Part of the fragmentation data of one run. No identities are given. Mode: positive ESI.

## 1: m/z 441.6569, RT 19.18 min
strong (>30%): 115.0385 216.0600 260.9137 268.2662 302.2464 309.6796 341.0212 359.0242 400.8826 421.3542 429.0847 439.3347 439.3753 439.4174
medium (5-30%): 183.0295 345.3105 430.0909 439.2415

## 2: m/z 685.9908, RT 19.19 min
strong (>30%): 549.4870
medium (5-30%): 121.1019 177.1665 195.8290 253.8663 269.2414 273.1862 282.0300 299.3549 300.3091 341.0132 347.2282 548.4551 550.4919 638.9158 683.4304 683.5114 684.2096

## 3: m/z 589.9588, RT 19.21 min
strong (>30%): 173.0791
medium (5-30%): 146.1203 174.0887 222.0817 262.1974 267.1235 285.0080 294.0396 310.3173 339.3801 355.0720 391.1824 399.9508 472.5541 548.2657 562.9204 587.4092 588.4537

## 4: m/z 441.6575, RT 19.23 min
strong (>30%): 173.0814 239.2412 243.7799 315.1827 341.0167 359.0267 386.2905 389.7196 389.9120 429.0927 439.2389 439.3719
medium (5-30%): 102.0158 129.9859 207.0313 330.8032 392.7458 428.0482

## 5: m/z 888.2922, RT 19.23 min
strong (>30%): 203.9774 262.1875 285.7337 300.2742 405.1116 441.2969 442.2948 467.8600 469.2810 469.3212 471.2528 471.3079 489.0784 547.3249 617.4985 644.1607 645.3588 693.5371

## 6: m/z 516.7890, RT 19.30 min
strong (>30%): 364.3284 374.2966 456.3412 457.3541 469.3493 470.3659 471.3677 480.2957 498.3575 514.9250
medium (5-30%): 137.1148 138.0669 152.0727 153.0692 279.1266 363.3169 475.0950 496.2605

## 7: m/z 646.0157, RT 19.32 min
strong (>30%): 134.1052 149.1269 173.0746 174.0785 217.0997 227.1079 269.9722 341.3501 434.2272 449.3435 471.4203 525.5067 563.4523 629.5392 642.4510 642.9228 643.5309 644.3366

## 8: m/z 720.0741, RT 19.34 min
strong (>30%): 173.0817 205.1469 225.1663 285.1383 349.2654 391.9411 439.2040 441.3025 448.3574 483.2826 495.2685 551.3248 555.3917 575.5032 663.4556 664.4607 716.5134 717.5421

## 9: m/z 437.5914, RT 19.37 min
strong (>30%): 195.1247 339.3414 357.3519 359.3502 435.3061
medium (5-30%): 127.1568 253.8434 269.1199 338.3099 363.2870 375.1799 375.3533 380.0124 381.2874 419.4024 421.3683 428.2493 435.2355

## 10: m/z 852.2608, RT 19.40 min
strong (>30%): 60.0309 197.9751 218.9169 229.1873 289.1766 302.2453 346.0009 389.1925 421.3722 433.2947 437.4390 456.8731 491.3678 655.4534 698.6060 712.4778 836.6855 852.2723

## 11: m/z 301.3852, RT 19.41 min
strong (>30%): 112.9860 133.0704 183.9288 201.9418 212.2394 283.0690 283.1720 283.2063 284.1345 299.0818 299.1507 299.1847 299.3131

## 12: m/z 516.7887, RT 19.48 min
strong (>30%): 152.0707 161.0900 173.0825 188.0995 192.0669 196.0846 315.1750 318.2411 329.1979 373.2092 374.3104 456.3569 470.3473 470.7553 477.3077 498.3607 513.4108 514.4174

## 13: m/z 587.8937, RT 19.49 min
strong (>30%): 173.0785
medium (5-30%): 99.0810 107.9738 121.0971 123.0755 149.0103 151.1478 278.1738 329.2448 349.1724 382.2883 425.2119 441.5420 519.0595 529.3997 547.0074 585.3903 585.6551

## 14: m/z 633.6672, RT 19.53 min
strong (>30%): 631.4417
medium (5-30%): 173.0779 177.1234 192.9489 206.1448 213.1475 217.1027 408.2965 460.4263 465.3745 485.2916 546.6346 551.4456 563.2251 618.6639 620.3178 628.4160 630.5049

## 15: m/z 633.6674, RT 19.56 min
strong (>30%): 631.4440 631.4938
medium (5-30%): 173.0929 217.1066 225.0408 284.0507 301.0601 328.2635 374.0887 435.2974 441.5209 447.2877 448.2392 460.3839 565.3995 574.7574 579.1347 630.5678

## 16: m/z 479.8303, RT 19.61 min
strong (>30%): 321.3263 421.3619 441.2979 461.4308 462.4355
medium (5-30%): 103.0571 109.0118 125.1070 173.0717 265.1652 283.1925 323.3469 362.2177 422.3704 442.3080 463.4252 476.4219 478.3113

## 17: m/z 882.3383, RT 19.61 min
strong (>30%): 217.1047
medium (5-30%): 123.0819 162.0811 169.2119 218.1064 219.1104 221.1211 243.0558 243.1551 393.1505 499.3641 515.0504 589.4493 751.3125 777.5436 797.0992 816.5479 818.5323

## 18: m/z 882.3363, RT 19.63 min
strong (>30%): 217.1055
medium (5-30%): 135.0024 215.0915 218.1081 784.2308 815.5236
weak (<5%): 149.8659 154.9400 219.1929 227.1220 347.2368 439.4191 441.3396 469.2950 555.4082 720.6448 816.5995 818.5109

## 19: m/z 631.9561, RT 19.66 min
strong (>30%): 166.1274 167.1547 173.0800 211.1265 217.1147 224.8931 273.0059 281.3059 305.2008 349.1758 443.2838 513.6264 521.3882 534.7239 571.4988 625.2493 628.4771 629.0857

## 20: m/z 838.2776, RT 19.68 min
strong (>30%): 173.0782
medium (5-30%): 142.9518 162.0849 173.1149 175.1244 213.2241 243.2059 357.1363 361.0231 365.0108 421.2581 462.3583 559.0213 639.7477 735.5810 823.1348 834.0731 835.9761

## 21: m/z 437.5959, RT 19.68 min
strong (>30%): 204.1569 301.2926 357.3579 420.0136 421.3629
medium (5-30%): 115.8686 137.1321 179.1239 216.9237 317.2983 321.3191 329.1695 339.3439 355.7765 358.3615 398.9955 400.3717 408.7470

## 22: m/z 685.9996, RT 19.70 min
strong (>30%): 292.8399 430.1040 466.2339 482.2771 549.4899 550.4913
medium (5-30%): 111.1149 158.1478 164.0107 185.9321 204.0632 226.9563 255.0882 399.7551 400.9932 486.9195 547.1561 570.0640

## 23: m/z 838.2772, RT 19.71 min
strong (>30%): 173.0789
medium (5-30%): 169.0762 175.1240 192.9502 217.1055 226.9631 249.1463 271.1218 277.1332 358.1486 426.9822 427.2618 545.4681 662.9413 751.6017 753.7140 833.6197 835.5164

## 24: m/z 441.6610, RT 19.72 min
strong (>30%): 121.0742 167.0104 304.9763 316.1656 317.1923 357.1328 363.1700 383.3545 398.1935 409.2946 417.8639 421.3639 422.3725 425.1836 439.2425 439.2961 439.3778 439.4459

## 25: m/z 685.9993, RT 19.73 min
strong (>30%): 129.9913 188.1388 297.2381 325.2686 480.2042 506.5800 547.4704 549.4935 656.5074
medium (5-30%): 119.0859 200.9522 219.1389 242.9952 268.0122 310.9867 316.1266 637.7571 668.3002

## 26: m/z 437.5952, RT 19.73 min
strong (>30%): 151.1441 183.1108 197.2324 217.1020 240.1380 278.2473 301.2930 315.1531 320.3252 357.3546 369.3189 390.3245 391.3432 422.3761 434.3145 435.3115 435.3587 436.0028

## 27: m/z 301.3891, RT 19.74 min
strong (>30%): 79.9725 162.1053 174.0403 200.9299 225.1374 241.2368 272.9332 283.1841 299.1176 299.1498 299.2343

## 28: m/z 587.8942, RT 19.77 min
strong (>30%): 79.9194 118.1200 122.1035 159.9977 173.0798 192.9288 213.0392 217.1005 333.0446 354.8706 368.1360 421.0437 475.1706 517.9833 547.0605 549.6368 550.0240 586.1097

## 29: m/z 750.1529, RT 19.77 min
strong (>30%): 122.0969 167.9843 191.1890 264.1674 301.0415 339.2858 441.3057 463.8461 465.1110 470.3042 473.3206 553.4214 639.5142 709.3721 711.3864 711.4819 746.6114 747.4324

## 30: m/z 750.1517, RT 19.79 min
strong (>30%): 151.1472 204.1551 217.1077 223.0863 267.1704 318.1830 345.3152 379.9135 391.9590 493.3038 495.5422 507.3301 549.3433 554.2692 613.3438 710.3821 747.9061 750.1494

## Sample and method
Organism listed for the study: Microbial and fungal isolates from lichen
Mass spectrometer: maXis
Preparation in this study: Agar plugs extracted with 4:1 ethyl acetate-methanol plus 0.1% TFA, sonicated, dried, resuspended in acetonitrile; UHPLC Kinetex C18 with water/acetonitrile formic acid gradient, maXis Q-TOF, ESI positive, data-dependent MS/MS.
Material: agar culture extract
Project: Lichen isolates
